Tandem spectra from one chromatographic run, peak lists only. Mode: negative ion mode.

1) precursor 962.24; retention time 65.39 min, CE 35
ms2 <- data.frame(m_z = c(905.80, 925.73, 943.72, 962.42),
  RelativeIntensity = c(95, 77, 33, 100))

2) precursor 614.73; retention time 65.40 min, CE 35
ms2 <- data.frame(m_z = c(311.38, 382.21, 466.74, 504.88, 513.42, 526.49, 545.55, 551.00, 568.24, 570.76, 571.40, 584.80, 587.36, 596.97, 598.34, 598.98),
  RelativeIntensity = c(7, 6, 29, 12, 14, 11, 12, 8, 18, 20, 17, 33, 29, 100, 36, 45))

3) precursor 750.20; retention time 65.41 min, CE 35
ms2 <- data.frame(m_z = c(334.27, 420.08, 460.89, 507.41, 523.24, 590.99, 632.26, 643.05, 644.88, 653.18, 659.70, 679.27, 690.09, 703.37, 704.86, 712.05, 731.56, 732.30),
  RelativeIntensity = c(32, 71, 50, 16, 77, 30, 20, 16, 30, 40, 86, 20, 47, 100, 28, 23, 34, 31))

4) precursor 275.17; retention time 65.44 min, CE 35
ms2 <- data.frame(m_z = c(257.16, 259.24),
  RelativeIntensity = c(100, 3))

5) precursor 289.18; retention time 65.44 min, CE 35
ms2 <- data.frame(m_z = c(245.11, 253.18, 271.19, 273.19),
  RelativeIntensity = c(1, 1, 100, 3))

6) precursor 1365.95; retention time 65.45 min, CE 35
ms2 <- data.frame(m_z = c(922.29, 1318.83),
  RelativeIntensity = c(24, 100))

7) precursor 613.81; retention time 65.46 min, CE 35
ms2 <- data.frame(m_z = c(357.15, 370.09, 371.12, 387.46, 409.45, 441.26, 456.68, 514.23, 524.03, 551.85, 554.17, 555.09, 567.02, 567.98, 570.09, 576.22, 592.12, 594.87),
  RelativeIntensity = c(25, 23, 37, 28, 33, 25, 74, 29, 31, 22, 40, 23, 53, 39, 71, 30, 28, 100))

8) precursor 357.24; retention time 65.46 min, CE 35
ms2 <- data.frame(m_z = c(137.14, 213.33, 229.19, 271.32, 285.24, 295.00, 297.32, 298.90, 300.93, 310.92, 313.13, 314.10, 320.51, 321.32, 323.25, 325.30, 339.35, 341.27),
  RelativeIntensity = c(2, 2, 5, 3, 4, 5, 4, 3, 2, 6, 10, 2, 1, 3, 15, 3, 100, 13))

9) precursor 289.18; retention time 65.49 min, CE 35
ms2 <- data.frame(m_z = c(243.34, 244.99, 248.00, 260.11, 271.19, 273.20),
  RelativeIntensity = c(1, 3, 1, 1, 100, 5))

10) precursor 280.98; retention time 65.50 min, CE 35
ms2 <- data.frame(m_z = c(102.73, 124.83, 130.01, 135.27, 154.96, 168.72, 194.77, 219.06, 221.26, 235.11, 236.30, 237.23, 239.08, 244.94, 252.94, 263.08, 265.27, 280.89),
  RelativeIntensity = c(6, 4, 5, 5, 4, 5, 10, 4, 4, 28, 24, 64, 37, 4, 21, 100, 58, 3))

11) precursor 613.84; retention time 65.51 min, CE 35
ms2 <- data.frame(m_z = c(225.95, 331.08, 450.12, 476.56, 503.35, 509.11, 525.57, 545.92, 550.27, 553.38, 560.44, 563.08, 567.41, 568.27, 569.88, 583.55, 591.07, 598.21),
  RelativeIntensity = c(95, 31, 24, 58, 70, 30, 33, 55, 74, 94, 38, 74, 44, 48, 71, 47, 52, 100))

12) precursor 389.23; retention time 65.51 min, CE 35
ms2 <- data.frame(m_z = c(186.87, 199.28, 219.06, 233.13, 261.14, 287.33, 289.21, 301.35, 303.29, 317.54, 327.31, 343.26, 344.98, 353.46, 371.21, 372.46, 373.39, 381.88),
  RelativeIntensity = c(6, 13, 7, 4, 13, 4, 6, 4, 5, 6, 8, 16, 7, 9, 100, 9, 3, 5))

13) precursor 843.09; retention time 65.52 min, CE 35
ms2 <- data.frame(m_z = c(370.76, 378.15, 591.15, 622.27, 757.01, 760.89, 771.13, 796.99, 824.20),
  RelativeIntensity = c(17, 39, 85, 44, 63, 31, 100, 25, 74))

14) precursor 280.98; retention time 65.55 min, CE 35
ms2 <- data.frame(m_z = c(187.21, 194.89, 236.94, 237.99, 239.30, 262.90, 264.78),
  RelativeIntensity = c(30, 45, 44, 13, 51, 100, 16))

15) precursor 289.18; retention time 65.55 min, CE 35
ms2 <- data.frame(m_z = c(253.14, 271.16, 273.41),
  RelativeIntensity = c(1, 100, 3))

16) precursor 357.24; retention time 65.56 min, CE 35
ms2 <- data.frame(m_z = c(184.93, 199.13, 213.18, 231.17, 243.10, 287.41, 295.38, 297.56, 301.12, 311.15, 313.23, 322.11, 323.26, 325.62, 339.26, 340.17, 341.34, 347.37),
  RelativeIntensity = c(2, 2, 3, 2, 5, 4, 4, 2, 3, 12, 11, 4, 6, 2, 100, 8, 18, 2))

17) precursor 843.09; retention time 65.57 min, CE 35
ms2 <- data.frame(m_z = c(644.84, 746.18, 763.43, 770.33, 788.83, 796.47, 797.24, 799.70, 806.23, 806.92, 824.69, 825.35),
  RelativeIntensity = c(44, 9, 38, 21, 61, 16, 98, 29, 100, 22, 59, 17))

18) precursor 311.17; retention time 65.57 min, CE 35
ms2 <- data.frame(m_z = c(108.98, 169.96, 183.00, 184.05, 185.09, 194.88, 197.13, 198.00, 210.99, 239.45, 241.05, 267.18, 273.14, 275.04, 282.80, 291.01, 293.11, 311.26),
  RelativeIntensity = c(3, 5, 100, 29, 4, 4, 8, 6, 5, 9, 6, 24, 4, 5, 7, 5, 95, 16))

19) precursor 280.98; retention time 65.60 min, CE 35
ms2 <- data.frame(m_z = c(139.43, 179.17, 184.90, 197.46, 213.55, 220.72, 223.85, 225.20, 234.90, 237.24, 238.11, 239.30, 245.17, 253.01, 263.12, 264.12, 265.02, 281.26),
  RelativeIntensity = c(9, 6, 6, 10, 5, 6, 4, 11, 4, 68, 10, 17, 7, 4, 100, 7, 58, 4))

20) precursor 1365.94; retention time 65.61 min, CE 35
ms2 <- data.frame(m_z = c(1206.06, 1345.26, 1346.97),
  RelativeIntensity = c(36, 51, 100))

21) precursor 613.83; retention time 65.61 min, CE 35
ms2 <- data.frame(m_z = c(200.82, 298.83, 344.85, 415.19, 438.23, 456.79, 484.18, 496.15, 512.61, 517.22, 527.10, 529.42, 567.10, 569.01, 570.21, 578.28, 595.08, 595.92),
  RelativeIntensity = c(31, 30, 24, 21, 13, 34, 43, 17, 57, 70, 17, 54, 12, 70, 83, 52, 100, 74))

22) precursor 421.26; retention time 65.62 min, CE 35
ms2 <- data.frame(m_z = c(177.08, 223.14, 271.25, 315.37, 321.33, 325.49, 329.20, 339.43, 341.28, 357.19, 367.13, 375.14, 377.31, 378.03, 379.08, 383.09, 385.19, 386.17),
  RelativeIntensity = c(20, 19, 17, 21, 20, 16, 22, 13, 26, 98, 10, 100, 42, 10, 23, 12, 30, 95))

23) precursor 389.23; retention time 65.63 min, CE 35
ms2 <- data.frame(m_z = c(160.17, 245.02, 260.99, 273.25, 289.45, 292.92, 313.09, 317.20, 327.24, 339.44, 343.18, 345.10, 353.44, 355.36, 371.19, 372.08, 373.32, 375.02),
  RelativeIntensity = c(9, 13, 8, 8, 11, 15, 9, 11, 17, 10, 60, 11, 8, 10, 100, 21, 9, 15))

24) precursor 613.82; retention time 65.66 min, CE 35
ms2 <- data.frame(m_z = c(236.93, 312.95, 425.31, 483.82, 507.49, 521.90, 533.28, 545.89, 550.05, 566.65, 567.66, 568.57, 570.53, 593.48, 595.43, 596.20, 598.20, 609.81),
  RelativeIntensity = c(19, 15, 16, 90, 20, 34, 17, 16, 26, 23, 60, 68, 25, 29, 27, 100, 31, 29))

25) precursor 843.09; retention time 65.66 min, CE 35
ms2 <- data.frame(m_z = c(339.66, 585.83, 612.04, 650.86, 706.30, 768.25, 779.18, 796.66, 806.92),
  RelativeIntensity = c(43, 23, 21, 26, 29, 17, 100, 59, 30))

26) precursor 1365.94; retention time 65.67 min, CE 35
ms2 <- data.frame(m_z = c(553.24, 1297.85, 1346.91, 1350.29),
  RelativeIntensity = c(55, 88, 100, 89))

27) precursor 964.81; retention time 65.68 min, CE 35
ms2 <- data.frame(m_z = c(405.06, 899.89, 906.26, 946.36, 948.81),
  RelativeIntensity = c(29, 36, 97, 22, 100))

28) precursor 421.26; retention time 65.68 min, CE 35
ms2 <- data.frame(m_z = c(325.33, 376.11, 403.12),
  RelativeIntensity = c(100, 25, 23))

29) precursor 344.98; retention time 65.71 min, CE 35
ms2 <- data.frame(m_z = c(127.12, 143.93, 253.37, 255.63, 257.19, 263.56, 280.99, 282.61, 283.36, 287.28, 298.99, 300.92, 303.11, 309.19, 311.45, 313.96, 327.30, 329.56),
  RelativeIntensity = c(2, 3, 2, 2, 2, 2, 100, 2, 3, 2, 2, 3, 3, 10, 2, 2, 55, 3))

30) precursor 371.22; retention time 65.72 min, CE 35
ms2 <- data.frame(m_z = c(201.07, 233.09, 259.36, 269.15, 273.12, 309.37, 311.31, 323.36, 324.86, 327.32, 328.28, 328.91, 332.82, 335.21, 337.10, 343.58, 353.30, 355.37),
  RelativeIntensity = c(3, 1, 3, 1, 2, 2, 4, 1, 7, 10, 2, 2, 2, 9, 4, 2, 100, 2))

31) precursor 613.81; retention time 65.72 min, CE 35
ms2 <- data.frame(m_z = c(190.09, 281.86, 333.37, 477.93, 481.84, 517.41, 551.79, 552.44, 554.72, 557.49, 567.21, 568.06, 587.86, 588.94, 591.62, 595.47, 604.44, 605.31),
  RelativeIntensity = c(8, 19, 9, 14, 17, 14, 14, 21, 13, 9, 33, 29, 10, 10, 100, 39, 19, 95))

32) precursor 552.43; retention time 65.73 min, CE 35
ms2 <- data.frame(m_z = c(203.86, 221.79, 338.77, 425.05, 444.27, 455.23, 456.19, 494.19, 501.85, 506.30, 506.97, 509.38, 516.05, 516.67, 533.54, 534.22, 535.00, 544.04),
  RelativeIntensity = c(26, 32, 21, 15, 14, 16, 19, 35, 17, 25, 46, 19, 100, 16, 47, 34, 24, 19))

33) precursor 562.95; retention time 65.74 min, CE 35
ms2 <- data.frame(m_z = c(184.99, 292.03, 378.92, 391.22, 466.24, 477.21, 489.78, 502.80, 505.10, 507.47, 516.08, 517.26, 519.48, 526.28, 533.29, 544.72, 545.71, 547.63),
  RelativeIntensity = c(27, 21, 23, 36, 90, 24, 27, 26, 23, 39, 42, 61, 44, 67, 59, 100, 72, 28))

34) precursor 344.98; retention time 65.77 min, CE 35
ms2 <- data.frame(m_z = c(187.19, 212.53, 267.40, 270.92, 281.09, 283.21, 301.27, 309.23, 311.25, 324.10, 326.44, 327.31),
  RelativeIntensity = c(2, 1, 2, 1, 100, 3, 5, 7, 2, 2, 7, 30))

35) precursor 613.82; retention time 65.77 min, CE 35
ms2 <- data.frame(m_z = c(265.32, 282.18, 328.23, 329.06, 341.28, 438.13, 454.79, 493.27, 539.31, 540.42, 550.24, 566.64, 570.27, 582.31, 595.39, 596.06, 597.12, 603.92),
  RelativeIntensity = c(42, 12, 22, 12, 13, 14, 27, 24, 18, 16, 27, 15, 40, 21, 100, 57, 36, 21))

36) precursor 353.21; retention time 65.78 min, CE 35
ms2 <- data.frame(m_z = c(209.15, 215.07, 223.25, 238.97, 257.13, 259.23, 262.89, 269.10, 270.84, 309.10, 315.17, 316.06, 316.80, 317.46, 318.09, 333.50, 335.25, 337.38),
  RelativeIntensity = c(2, 2, 3, 1, 6, 10, 2, 1, 2, 2, 2, 5, 5, 2, 3, 3, 100, 8))

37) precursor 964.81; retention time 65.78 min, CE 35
ms2 <- data.frame(m_z = c(781.66, 851.73, 898.77, 924.46, 929.75, 936.15, 936.89, 946.23, 946.88, 949.43, 956.54, 960.30),
  RelativeIntensity = c(20, 27, 18, 21, 100, 95, 43, 100, 41, 12, 32, 28))

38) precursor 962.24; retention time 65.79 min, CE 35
ms2 <- data.frame(m_z = c(575.36, 711.85, 757.59, 775.79, 905.71, 938.51, 943.57),
  RelativeIntensity = c(24, 28, 100, 65, 44, 54, 78))

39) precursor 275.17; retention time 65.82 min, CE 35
ms2 <- data.frame(m_z = c(257.17, 259.15),
  RelativeIntensity = c(100, 2))

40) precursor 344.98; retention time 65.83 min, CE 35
ms2 <- data.frame(m_z = c(265.08, 281.06, 283.35, 284.11, 301.07, 309.32, 317.05, 326.28, 327.30, 328.15),
  RelativeIntensity = c(2, 100, 5, 1, 3, 3, 1, 6, 34, 1))

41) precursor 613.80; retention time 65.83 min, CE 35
ms2 <- data.frame(m_z = c(316.22, 470.39, 476.54, 497.03, 517.51, 540.90, 550.24, 550.89, 563.88, 568.12, 571.36, 576.93, 581.60, 583.01, 586.89, 589.07, 590.42, 595.59),
  RelativeIntensity = c(14, 14, 14, 19, 100, 43, 14, 14, 13, 71, 24, 24, 18, 67, 14, 17, 28, 25))

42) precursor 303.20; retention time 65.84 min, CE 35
ms2 <- data.frame(m_z = c(241.21, 257.19, 258.92, 267.25, 269.20, 285.20, 285.93, 287.25),
  RelativeIntensity = c(1, 2, 4, 1, 2, 100, 1, 2))

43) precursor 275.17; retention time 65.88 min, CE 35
ms2 <- data.frame(m_z = c(257.15, 259.25),
  RelativeIntensity = c(100, 3))

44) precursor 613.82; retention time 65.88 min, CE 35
ms2 <- data.frame(m_z = c(362.81, 369.35, 454.86, 469.43, 483.14, 513.08, 514.43, 517.18, 527.43, 528.20, 567.21, 569.44, 585.55, 591.90, 595.24, 596.47, 599.34, 611.99),
  RelativeIntensity = c(17, 30, 15, 16, 29, 12, 11, 26, 13, 17, 30, 40, 11, 42, 44, 100, 25, 11))

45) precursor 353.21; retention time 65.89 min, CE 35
ms2 <- data.frame(m_z = c(239.31, 257.36, 259.21, 269.06, 279.05, 283.19, 292.21, 293.46, 295.31, 306.00, 309.03, 310.00, 311.12, 317.02, 317.96, 335.24, 336.44, 337.40),
  RelativeIntensity = c(3, 5, 7, 4, 3, 3, 2, 3, 6, 4, 13, 3, 2, 12, 5, 100, 6, 11))

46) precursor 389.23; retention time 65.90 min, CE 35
ms2 <- data.frame(m_z = c(175.01, 190.91, 247.26, 261.02, 293.07, 295.28, 308.20, 319.45, 320.98, 327.18, 342.85, 343.53, 345.40, 346.25, 347.28, 353.27, 371.26, 372.05),
  RelativeIntensity = c(9, 7, 14, 18, 21, 7, 11, 12, 14, 16, 29, 19, 24, 10, 14, 22, 100, 10))

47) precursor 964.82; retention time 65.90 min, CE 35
ms2 <- data.frame(m_z = c(739.14, 836.19, 946.00, 948.45, 964.46),
  RelativeIntensity = c(51, 79, 83, 91, 100))

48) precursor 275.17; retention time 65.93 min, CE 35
ms2 <- data.frame(m_z = c(257.23, 259.22),
  RelativeIntensity = c(100, 2))

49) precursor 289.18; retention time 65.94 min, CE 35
ms2 <- data.frame(m_z = c(245.16, 253.08, 266.14, 271.23, 273.21),
  RelativeIntensity = c(1, 2, 2, 100, 2))

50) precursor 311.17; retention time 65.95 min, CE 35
ms2 <- data.frame(m_z = c(183.02, 184.02, 184.74, 196.98, 212.04, 223.08, 226.14, 239.29, 242.94, 249.30, 263.27, 267.19, 271.05, 283.49, 293.07, 293.90, 295.21, 311.17),
  RelativeIntensity = c(100, 30, 4, 13, 7, 6, 5, 8, 5, 17, 4, 16, 4, 9, 74, 9, 8, 18))

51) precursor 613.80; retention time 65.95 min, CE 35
ms2 <- data.frame(m_z = c(322.91, 345.99, 461.09, 469.25, 476.82, 478.87, 479.88, 515.06, 517.89, 546.29, 567.03, 568.30, 577.69, 595.95, 604.26, 604.95, 611.29, 611.91),
  RelativeIntensity = c(12, 14, 33, 29, 22, 30, 10, 21, 11, 16, 100, 49, 44, 100, 14, 47, 21, 11))

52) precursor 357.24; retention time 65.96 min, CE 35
ms2 <- data.frame(m_z = c(187.18, 199.14, 213.18, 241.19, 245.11, 257.25, 258.99, 283.03, 299.20, 301.33, 311.02, 313.29, 321.31, 322.49, 323.31, 325.16, 339.33, 341.27),
  RelativeIntensity = c(2, 3, 3, 3, 2, 3, 3, 2, 2, 2, 7, 5, 4, 3, 6, 3, 100, 23))

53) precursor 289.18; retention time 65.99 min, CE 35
ms2 <- data.frame(m_z = c(245.10, 271.20, 273.19),
  RelativeIntensity = c(3, 100, 2))

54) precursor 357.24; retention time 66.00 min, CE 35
ms2 <- data.frame(m_z = c(185.07, 229.10, 241.41, 243.46, 257.35, 263.18, 285.39, 295.28, 297.28, 299.07, 311.07, 313.09, 322.06, 323.34, 327.43, 329.38, 339.35, 341.15),
  RelativeIntensity = c(2, 2, 2, 3, 4, 2, 3, 2, 3, 4, 12, 5, 2, 10, 2, 2, 100, 9))

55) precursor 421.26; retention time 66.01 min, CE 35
ms2 <- data.frame(m_z = c(247.23, 259.31, 277.06, 281.18, 325.29, 335.18, 339.22, 353.22, 357.48, 375.31, 377.18, 378.27, 379.04, 386.26, 392.18, 403.02, 403.97, 418.56),
  RelativeIntensity = c(38, 15, 25, 30, 94, 12, 26, 20, 56, 100, 73, 12, 14, 24, 69, 96, 39, 34))

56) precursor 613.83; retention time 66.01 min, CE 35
ms2 <- data.frame(m_z = c(264.24, 273.40, 346.97, 396.55, 414.35, 533.50, 542.57, 548.66, 551.79, 555.95, 568.19, 569.10, 577.21, 595.07, 595.68, 596.43, 597.57, 605.03),
  RelativeIntensity = c(40, 77, 52, 30, 24, 34, 24, 27, 40, 27, 77, 60, 32, 86, 37, 100, 22, 27))

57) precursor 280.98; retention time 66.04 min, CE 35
ms2 <- data.frame(m_z = c(93.11, 99.18, 130.92, 157.27, 183.12, 195.18, 209.30, 213.15, 219.19, 223.41, 235.10, 237.14, 238.02, 239.07, 244.97, 263.20, 265.11, 280.97),
  RelativeIntensity = c(3, 6, 14, 5, 5, 3, 7, 3, 4, 6, 27, 29, 5, 20, 9, 100, 37, 11))

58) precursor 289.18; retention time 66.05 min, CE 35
ms2 <- data.frame(m_z = c(271.19, 273.18),
  RelativeIntensity = c(100, 2))

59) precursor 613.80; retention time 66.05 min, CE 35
ms2 <- data.frame(m_z = c(313.06, 349.24, 447.19, 464.35, 491.15, 503.91, 511.10, 516.73, 517.60, 551.35, 563.32, 567.84, 569.74, 576.77, 577.40, 596.22, 610.08, 613.62),
  RelativeIntensity = c(15, 19, 15, 18, 42, 87, 27, 16, 29, 14, 100, 29, 21, 32, 19, 80, 43, 36))

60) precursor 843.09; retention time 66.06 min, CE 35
ms2 <- data.frame(m_z = c(380.96, 463.20, 574.07, 583.86, 662.49, 700.43, 728.07, 745.58, 772.39, 796.78, 819.57, 825.18, 843.35),
  RelativeIntensity = c(26, 37, 7, 10, 25, 6, 45, 11, 46, 29, 16, 100, 19))

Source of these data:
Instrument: LTQ-FT (Thermo Fisher Scientific)
This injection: blank or medium control
Project: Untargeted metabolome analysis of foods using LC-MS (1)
